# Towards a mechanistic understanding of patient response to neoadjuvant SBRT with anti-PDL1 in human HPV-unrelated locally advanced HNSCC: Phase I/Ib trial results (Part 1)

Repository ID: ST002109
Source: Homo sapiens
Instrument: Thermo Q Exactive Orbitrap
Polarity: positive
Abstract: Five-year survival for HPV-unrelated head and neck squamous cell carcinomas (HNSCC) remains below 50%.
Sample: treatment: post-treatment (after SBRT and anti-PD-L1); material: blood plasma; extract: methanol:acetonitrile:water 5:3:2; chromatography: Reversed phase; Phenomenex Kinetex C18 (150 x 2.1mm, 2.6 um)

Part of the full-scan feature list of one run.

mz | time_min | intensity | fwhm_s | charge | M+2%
447.099 | 4.39 | 2.7e4 | 2 | - | -
120.066 | 4.39 | 2.2e4 | 2 | - | -
153.055 | 4.40 | 2.2e4 | 2 | - | -
107.071 | 4.40 | 2.0e4 | 2 | - | -
196.097 | 4.41 | 3.0e4 | 4 | - | -
130.077 | 4.41 | 2.2e4 | 8 | - | -
125.964 | 4.43 | 2.3e4 | 5 | - | -
99.014 | 4.43 | 1.0e5 | 9 | - | -
658.224 | 4.43 | 3.4e4 | 12 | - | -
357.066 | 4.43 | 2.7e4 | 14 | - | -
176.952 | 4.43 | 2.5e4 | 4 | - | -
194.118 | 4.43 | 2.4e4 | 12 | - | -
119.082 | 4.43 | 2.3e4 | 3 | - | -
198.992 | 4.44 | 3.1e4 | 15 | - | -
129.074 | 4.44 | 2.4e4 | 3 | - | -
211.169 | 4.44 | 2.1e4 | 6 | - | -
196.097 | 4.47 | 2.8e4 | 29 | - | -
131.070 | 4.47 | 2.5e4 | 4 | - | -
595.135 | 4.47 | 2.3e4 | 3 | - | -
116.002 | 4.47 | 2.2e4 | 5 | - | -
269.107 | 4.49 | 2.8e4 | 5 | - | -
612.185 | 4.49 | 3.3e4 | 9 | - | -
253.216 | 4.49 | 2.6e4 | 10 | - | -
201.972 | 4.49 | 2.6e4 | 7 | - | -
190.979 | 4.49 | 2.6e4 | 2 | - | -
172.206 | 4.49 | 2.3e4 | 8 | - | -
199.133 | 4.49 | 2.3e4 | 7 | - | -
167.977 | 4.49 | 2.1e4 | 5 | - | -
447.099 | 4.50 | 2.4e4 | 8 | - | -
730.244 | 4.50 | 2.4e4 | 3 | - | -
207.032 | 4.51 | 2.4e4 | 4 | - | -
85.048 | 4.52 | 2.3e4 | 2 | - | -
133.050 | 4.52 | 2.2e4 | 3 | - | -
429.088 | 4.53 | 2.7e4 | 8 | - | -
179.107 | 4.53 | 2.5e4 | 12 | - | -
482.154 | 4.53 | 2.0e4 | 2 | - | -
82.015 | 4.56 | 2.0e4 | 3 | - | -
110.522 | 4.56 | 1.2e5 | 3 | - | -
211.169 | 4.56 | 2.2e4 | 3 | - | -
137.132 | 4.56 | 2.0e4 | 5 | - | -
71.030 | 4.57 | 2.3e4 | 6 | - | -
235.092 | 4.57 | 1.9e4 | 8 | - | -
99.014 | 4.58 | 7.6e4 | 9 | - | -
200.092 | 4.58 | 2.0e4 | 8 | - | -
232.154 | 4.59 | 2.7e4 | 14 | - | -
199.133 | 4.59 | 2.6e4 | 2 | - | -
92.523 | 4.59 | 2.5e4 | 4 | - | -
214.122 | 4.59 | 2.2e4 | 7 | - | -
349.017 | 4.59 | 2.1e4 | 6 | - | -
150.091 | 4.60 | 2.3e4 | 4 | - | -
125.023 | 4.60 | 2.0e4 | 5 | - | -
187.133 | 4.60 | 1.9e4 | 4 | - | -
100.012 | 4.60 | 3.7e4 | 33 | - | -
130.077 | 4.60 | 3.3e4 | 21 | - | -
129.074 | 4.60 | 2.8e4 | 2 | - | -
88.113 | 4.60 | 2.8e4 | 2 | - | -
137.071 | 4.60 | 2.6e4 | 25 | - | -
197.117 | 4.60 | 2.3e4 | 4 | - | -
193.122 | 4.60 | 2.1e4 | 5 | - | -
161.050 | 4.60 | 2.1e4 | 4 | - | -
129.055 | 4.61 | 1.7e5 | 4 | - | -
133.050 | 4.61 | 2.4e4 | 25 | - | -
213.148 | 4.62 | 1.8e4 | 3 | - | -
73.029 | 4.63 | 2.4e4 | 18 | - | -
429.088 | 4.63 | 2.6e4 | 3 | - | -
253.216 | 4.65 | 2.0e4 | 3 | - | -
612.162 | 4.65 | 1.9e4 | 4 | - | -
232.980 | 4.65 | 2.0e4 | 6 | - | -
538.144 | 4.66 | 2.4e4 | 15 | - | -
612.185 | 4.66 | 2.4e4 | 5 | - | -
90.948 | 4.66 | 2.3e4 | 13 | - | -
237.221 | 4.66 | 2.1e4 | 3 | - | -
200.128 | 4.67 | 3.2e4 | 34 | - | -
88.113 | 4.67 | 2.9e4 | 10 | - | -
357.066 | 4.67 | 2.8e4 | 3 | - | -
196.126 | 4.67 | 2.8e4 | 17 | - | -
331.284 | 4.67 | 2.6e4 | 13 | - | -
81.034 | 4.67 | 2.5e4 | 15 | - | -
167.977 | 4.67 | 2.4e4 | 12 | - | -
367.991 | 4.67 | 2.1e4 | 5 | - | -
82.015 | 4.67 | 1.9e4 | 3 | - | -
71.030 | 4.67 | 2.4e4 | 5 | - | -
211.169 | 4.67 | 2.3e4 | 8 | - | -
172.206 | 4.68 | 2.8e4 | 2 | - | -
150.055 | 4.68 | 2.4e4 | 5 | - | -
113.017 | 4.68 | 2.4e4 | 5 | - | -
213.148 | 4.68 | 2.1e4 | 7 | - | -
163.965 | 4.70 | 2.0e4 | 4 | - | -
169.097 | 4.71 | 1.9e4 | 3 | - | -
85.048 | 4.73 | 2.5e4 | 4 | - | -
111.541 | 4.73 | 2.1e4 | 4 | - | -
179.107 | 4.74 | 2.3e4 | 2 | - | -
148.097 | 4.74 | 2.0e4 | 8 | - | -
187.133 | 4.74 | 2.2e4 | 7 | - | -
188.128 | 4.76 | 2.3e4 | 14 | - | -
90.977 | 4.76 | 2.3e4 | 4 | - | -
99.014 | 4.77 | 4.6e4 | 2 | - | -
153.055 | 4.77 | 2.5e4 | 28 | - | -
367.991 | 4.77 | 2.5e4 | 4 | - | -
201.148 | 4.77 | 2.3e4 | 2 | - | -
182.092 | 4.77 | 2.2e4 | 7 | - | -
214.122 | 4.77 | 2.1e4 | 5 | - | -
227.164 | 4.77 | 2.0e4 | 4 | - | -
595.135 | 4.77 | 2.0e4 | 3 | - | -
176.030 | 4.78 | 2.2e4 | 8 | - | -
150.055 | 4.78 | 2.1e4 | 10 | - | -
129.055 | 4.78 | 1.6e5 | 11 | - | -
109.065 | 4.78 | 2.2e4 | 6 | - | -
188.092 | 4.78 | 2.0e4 | 9 | - | -
237.221 | 4.79 | 2.6e4 | 13 | - | -
127.058 | 4.79 | 2.2e4 | 5 | - | -
269.247 | 4.79 | 2.1e4 | 3 | - | -
150.091 | 4.80 | 2.1e4 | 10 | - | -
76.077 | 4.81 | 2.1e4 | 9 | - | -
99.014 | 4.82 | 5.1e4 | 3 | - | -
658.223 | 4.82 | 2.6e4 | 12 | - | -
146.030 | 4.82 | 2.6e4 | 22 | - | -
168.055 | 4.82 | 2.6e4 | 12 | - | -
112.067 | 4.82 | 2.5e4 | 11 | - | -
253.216 | 4.82 | 2.4e4 | 7 | - | -
224.128 | 4.82 | 2.4e4 | 2 | - | -
539.145 | 4.82 | 2.3e4 | 5 | - | -
232.154 | 4.82 | 2.3e4 | 5 | - | -
190.107 | 4.82 | 2.2e4 | 5 | - | -
90.948 | 4.82 | 2.2e4 | 6 | - | -
730.244 | 4.82 | 2.2e4 | 7 | - | -
168.123 | 4.82 | 2.1e4 | 11 | - | -
117.935 | 4.82 | 2.1e4 | 7 | - | -
225.185 | 4.82 | 2.0e4 | 6 | - | -
169.035 | 4.82 | 2.0e4 | 2 | - | -
297.242 | 4.83 | 2.6e4 | 25 | - | -
197.117 | 4.83 | 2.5e4 | 10 | - | -
347.012 | 4.83 | 2.2e4 | 5 | - | -
167.977 | 4.83 | 2.2e4 | 10 | - | -
211.133 | 4.83 | 2.1e4 | 5 | - | -
381.986 | 4.83 | 3.2e4 | 11 | - | -
429.088 | 4.83 | 2.4e4 | 11 | - | -
137.132 | 4.83 | 2.2e4 | 19 | - | -
99.014 | 4.87 | 4.5e4 | 5 | - | -
141.102 | 4.87 | 1.9e4 | 4 | - | -
121.065 | 4.87 | 1.8e4 | 3 | - | -
174.991 | 4.89 | 3.1e4 | 10 | - | -
129.139 | 4.89 | 2.3e4 | 3 | - | -
92.523 | 4.89 | 2.3e4 | 3 | - | -
201.148 | 4.89 | 2.1e4 | 4 | - | -
117.103 | 4.89 | 2.1e4 | 4 | - | -
98.014 | 4.90 | 2.2e4 | 2 | - | -
81.034 | 4.90 | 2.2e4 | 4 | - | -
88.113 | 4.90 | 2.1e4 | 5 | - | -
142.939 | 4.90 | 1.9e4 | 5 | - | -
183.065 | 4.91 | 2.0e4 | 5 | - | -
253.216 | 4.92 | 2.1e4 | 8 | - | -
269.247 | 4.92 | 2.0e4 | 4 | - | -
200.092 | 4.92 | 2.0e4 | 3 | - | -
188.128 | 4.92 | 1.8e4 | 5 | - | -
129.055 | 4.92 | 1.4e5 | 3 | - | -
224.128 | 4.92 | 2.5e4 | 5 | - | -
171.076 | 4.92 | 2.0e4 | 5 | - | -
685.206 | 4.92 | 1.8e4 | 4 | - | -
130.077 | 4.93 | 3.1e4 | 5 | - | -
127.058 | 4.93 | 1.9e4 | 3 | - | -
172.206 | 4.94 | 2.2e4 | 7 | - | -
236.938 | 4.94 | 2.1e4 | 2 | - | -
200.201 | 4.94 | 2.0e4 | 4 | - | -
429.088 | 4.96 | 1.9e4 | 3 | - | -
168.055 | 4.97 | 2.2e4 | 3 | - | -
